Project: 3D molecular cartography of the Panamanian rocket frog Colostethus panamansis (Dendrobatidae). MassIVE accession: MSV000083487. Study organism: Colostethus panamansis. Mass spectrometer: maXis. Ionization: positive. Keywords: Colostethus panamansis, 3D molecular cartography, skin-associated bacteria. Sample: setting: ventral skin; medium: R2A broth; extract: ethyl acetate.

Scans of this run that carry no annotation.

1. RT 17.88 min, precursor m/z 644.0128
<pre>
(149.0626 m/z, 20)
(198.8585 m/z, 5)
(270.0045 m/z, 6)
(323.0138 m/z, 8)
(382.8199 m/z, 7)
(424.8004 m/z, 6)
(428.8129 m/z, 7)
(536.7112 m/z, 6)
(637.9692 m/z, 6)
(644.0090 m/z, 100)
</pre>

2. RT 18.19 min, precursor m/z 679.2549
<pre>
(153.0613 m/z, 6)
(243.1099 m/z, 6)
(330.9803 m/z, 8)
(337.1049 m/z, 59)
(364.9331 m/z, 11)
(365.1343 m/z, 100)
(366.1430 m/z, 35)
(472.0305 m/z, 6)
(512.8961 m/z, 6)
(541.8243 m/z, 7)
</pre>

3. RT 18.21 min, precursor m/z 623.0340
<pre>
(393.9688 m/z, 20)
(413.9763 m/z, 13)
(415.9727 m/z, 14)
(455.9868 m/z, 17)
(475.9914 m/z, 19)
(477.9885 m/z, 31)
(540.0060 m/z, 93)
(541.0112 m/z, 12)
(558.0165 m/z, 29)
(623.0324 m/z, 100)
</pre>

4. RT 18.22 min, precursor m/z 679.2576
<pre>
(111.0382 m/z, 7)
(139.0529 m/z, 6)
(218.9843 m/z, 6)
(233.0397 m/z, 6)
(337.1050 m/z, 55)
(338.1028 m/z, 10)
(362.0347 m/z, 7)
(365.1340 m/z, 100)
(366.1373 m/z, 30)
(622.0301 m/z, 18)
</pre>

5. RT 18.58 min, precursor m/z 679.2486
<pre>
(107.0535 m/z, 9)
(180.1315 m/z, 7)
(243.0854 m/z, 7)
(251.1133 m/z, 7)
(337.1060 m/z, 60)
(338.1103 m/z, 13)
(365.1339 m/z, 100)
(366.1423 m/z, 21)
(407.1029 m/z, 7)
(660.7225 m/z, 8)
</pre>

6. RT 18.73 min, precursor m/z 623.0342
<pre>
(331.9534 m/z, 13)
(393.9699 m/z, 19)
(413.9780 m/z, 14)
(455.9892 m/z, 16)
(475.9931 m/z, 21)
(477.9884 m/z, 35)
(540.0065 m/z, 92)
(541.0064 m/z, 11)
(558.0161 m/z, 30)
(623.0319 m/z, 100)
</pre>

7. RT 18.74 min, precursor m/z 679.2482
<pre>
(133.0882 m/z, 10)
(163.0024 m/z, 9)
(237.1022 m/z, 10)
(295.1104 m/z, 8)
(337.1029 m/z, 40)
(338.1058 m/z, 19)
(365.1369 m/z, 100)
(366.1426 m/z, 15)
(397.1956 m/z, 11)
(443.2557 m/z, 9)
</pre>

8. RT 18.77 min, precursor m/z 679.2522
<pre>
(123.0434 m/z, 9)
(175.0326 m/z, 6)
(177.1186 m/z, 9)
(195.0989 m/z, 7)
(210.0677 m/z, 7)
(325.1806 m/z, 7)
(337.1035 m/z, 54)
(338.1109 m/z, 12)
(365.1379 m/z, 100)
(366.1346 m/z, 21)
</pre>

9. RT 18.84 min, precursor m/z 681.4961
<pre>
(133.0846 m/z, 14)
(137.0583 m/z, 7)
(177.1089 m/z, 20)
(188.1018 m/z, 8)
(203.1055 m/z, 9)
(337.1008 m/z, 64)
(338.1054 m/z, 24)
(339.1731 m/z, 8)
(365.1374 m/z, 100)
(366.1357 m/z, 26)
</pre>

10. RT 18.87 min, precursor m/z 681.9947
<pre>
(133.0827 m/z, 36)
(161.1144 m/z, 13)
(166.0906 m/z, 9)
(177.1111 m/z, 33)
(245.0197 m/z, 9)
(337.1001 m/z, 44)
(338.1075 m/z, 11)
(365.1343 m/z, 100)
(366.1406 m/z, 18)
(377.2142 m/z, 12)
</pre>

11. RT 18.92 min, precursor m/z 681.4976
<pre>
(133.0857 m/z, 47)
(155.0995 m/z, 21)
(177.1114 m/z, 67)
(199.1260 m/z, 21)
(337.1039 m/z, 74)
(338.1012 m/z, 22)
(365.1344 m/z, 100)
(421.2434 m/z, 15)
(493.2642 m/z, 25)
(591.2828 m/z, 14)
</pre>

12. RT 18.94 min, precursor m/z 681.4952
<pre>
(97.1007 m/z, 9)
(117.0914 m/z, 14)
(133.0873 m/z, 23)
(177.1123 m/z, 39)
(188.1019 m/z, 13)
(210.1198 m/z, 10)
(337.1045 m/z, 58)
(338.1091 m/z, 13)
(365.1346 m/z, 100)
(366.1385 m/z, 26)
</pre>

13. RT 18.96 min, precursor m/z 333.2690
<pre>
(105.0357 m/z, 21)
(107.0833 m/z, 7)
(109.0656 m/z, 4)
(149.0601 m/z, 100)
(150.0634 m/z, 11)
(163.1144 m/z, 4)
(200.1029 m/z, 4)
(212.2384 m/z, 4)
(226.0477 m/z, 5)
(274.8596 m/z, 3)
</pre>

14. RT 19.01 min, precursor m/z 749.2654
<pre>
(123.0416 m/z, 8)
(168.9735 m/z, 8)
(337.0994 m/z, 6)
(355.1410 m/z, 6)
(382.9651 m/z, 5)
(427.2497 m/z, 5)
(658.2527 m/z, 6)
(659.2593 m/z, 8)
(660.2087 m/z, 5)
(749.2629 m/z, 100)
</pre>

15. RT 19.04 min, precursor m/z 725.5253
<pre>
(133.0854 m/z, 33)
(177.1130 m/z, 35)
(221.1392 m/z, 13)
(253.2919 m/z, 13)
(262.2524 m/z, 100)
(263.2567 m/z, 13)
(546.5248 m/z, 42)
(547.5269 m/z, 30)
(708.5787 m/z, 30)
(709.5821 m/z, 17)
</pre>

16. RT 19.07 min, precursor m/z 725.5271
<pre>
(133.0875 m/z, 47)
(177.1111 m/z, 62)
(250.2534 m/z, 15)
(262.2516 m/z, 100)
(280.2629 m/z, 22)
(528.5176 m/z, 24)
(530.5272 m/z, 18)
(546.5226 m/z, 48)
(547.5215 m/z, 22)
(708.5769 m/z, 24)
</pre>

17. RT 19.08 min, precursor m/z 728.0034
<pre>
(133.0865 m/z, 66)
(166.0885 m/z, 18)
(177.1122 m/z, 44)
(221.1427 m/z, 17)
(262.2506 m/z, 100)
(263.2528 m/z, 13)
(546.5229 m/z, 48)
(547.5300 m/z, 26)
(708.5765 m/z, 22)
(709.5759 m/z, 18)
</pre>

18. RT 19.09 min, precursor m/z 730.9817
<pre>
(166.0850 m/z, 23)
(177.1109 m/z, 27)
(239.1518 m/z, 15)
(262.2528 m/z, 55)
(263.2604 m/z, 15)
(421.2435 m/z, 21)
(547.5201 m/z, 19)
(728.0067 m/z, 26)
(728.5036 m/z, 17)
(730.9764 m/z, 100)
</pre>

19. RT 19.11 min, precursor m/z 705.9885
<pre>
(133.0886 m/z, 89)
(155.1062 m/z, 14)
(166.0912 m/z, 40)
(177.1131 m/z, 100)
(195.1193 m/z, 15)
(221.1388 m/z, 27)
(239.1443 m/z, 15)
(365.1301 m/z, 35)
(366.1395 m/z, 15)
(697.9739 m/z, 15)
</pre>

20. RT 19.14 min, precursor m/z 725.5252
<pre>
(133.0858 m/z, 46)
(155.0994 m/z, 17)
(166.0937 m/z, 14)
(177.1123 m/z, 29)
(262.2516 m/z, 100)
(263.2555 m/z, 19)
(546.5250 m/z, 38)
(547.5274 m/z, 11)
(708.5678 m/z, 14)
(709.5760 m/z, 13)
</pre>

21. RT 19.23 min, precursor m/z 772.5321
<pre>
(133.0865 m/z, 100)
(177.1131 m/z, 56)
(199.1251 m/z, 18)
(221.1386 m/z, 30)
(230.1573 m/z, 18)
(232.1282 m/z, 17)
(337.1068 m/z, 21)
(769.5630 m/z, 17)
(770.3105 m/z, 15)
(772.5297 m/z, 29)
</pre>

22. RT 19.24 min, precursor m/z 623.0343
<pre>
(331.9566 m/z, 14)
(393.9709 m/z, 30)
(413.9766 m/z, 17)
(415.9718 m/z, 11)
(455.9875 m/z, 26)
(475.9953 m/z, 23)
(477.9896 m/z, 47)
(540.0075 m/z, 83)
(558.0166 m/z, 28)
(623.0316 m/z, 100)
</pre>

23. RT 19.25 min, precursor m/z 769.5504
<pre>
(133.0862 m/z, 100)
(166.0888 m/z, 33)
(177.1143 m/z, 54)
(221.1396 m/z, 65)
(265.1584 m/z, 21)
(341.3434 m/z, 20)
(353.2217 m/z, 21)
(385.3709 m/z, 22)
(421.2421 m/z, 18)
(769.5478 m/z, 21)
</pre>

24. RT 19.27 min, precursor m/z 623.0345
<pre>
(351.9605 m/z, 17)
(393.9715 m/z, 22)
(413.9746 m/z, 16)
(455.9865 m/z, 27)
(475.9923 m/z, 16)
(477.9912 m/z, 45)
(540.0064 m/z, 97)
(541.0067 m/z, 14)
(558.0157 m/z, 32)
(623.0322 m/z, 100)
</pre>

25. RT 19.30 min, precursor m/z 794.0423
<pre>
(133.0863 m/z, 100)
(166.0875 m/z, 29)
(177.1129 m/z, 66)
(188.1033 m/z, 29)
(221.1400 m/z, 51)
(283.1793 m/z, 15)
(385.3588 m/z, 18)
(791.5667 m/z, 39)
(792.0674 m/z, 17)
(794.0367 m/z, 26)
</pre>

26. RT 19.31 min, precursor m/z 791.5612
<pre>
(133.0858 m/z, 100)
(144.0777 m/z, 19)
(177.1121 m/z, 63)
(188.1010 m/z, 27)
(199.1240 m/z, 20)
(221.1393 m/z, 31)
(254.1424 m/z, 12)
(265.1655 m/z, 15)
(287.1535 m/z, 16)
(297.3092 m/z, 14)
</pre>

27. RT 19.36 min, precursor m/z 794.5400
<pre>
(125.1288 m/z, 20)
(133.0862 m/z, 100)
(166.0915 m/z, 28)
(177.1130 m/z, 78)
(199.1248 m/z, 30)
(221.1390 m/z, 24)
(745.4254 m/z, 19)
(791.5618 m/z, 20)
(792.0562 m/z, 23)
(794.5397 m/z, 59)
</pre>

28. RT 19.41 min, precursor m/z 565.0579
<pre>
(133.0866 m/z, 47)
(177.1126 m/z, 34)
(188.1038 m/z, 21)
(282.2780 m/z, 36)
(283.1664 m/z, 17)
(283.2791 m/z, 34)
(299.3030 m/z, 44)
(310.3075 m/z, 100)
(327.3302 m/z, 21)
(369.3523 m/z, 36)
</pre>

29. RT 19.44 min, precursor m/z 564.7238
<pre>
(133.0860 m/z, 23)
(144.0787 m/z, 20)
(177.1093 m/z, 36)
(282.2799 m/z, 58)
(299.3102 m/z, 23)
(309.3233 m/z, 27)
(310.3085 m/z, 100)
(327.3322 m/z, 36)
(333.1828 m/z, 19)
(377.2150 m/z, 28)
</pre>

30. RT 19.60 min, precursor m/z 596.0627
<pre>
(133.0867 m/z, 88)
(166.0884 m/z, 32)
(177.1140 m/z, 100)
(188.1041 m/z, 36)
(221.1386 m/z, 58)
(283.1775 m/z, 57)
(309.3214 m/z, 46)
(310.3137 m/z, 40)
(333.1887 m/z, 43)
(377.2223 m/z, 33)
</pre>
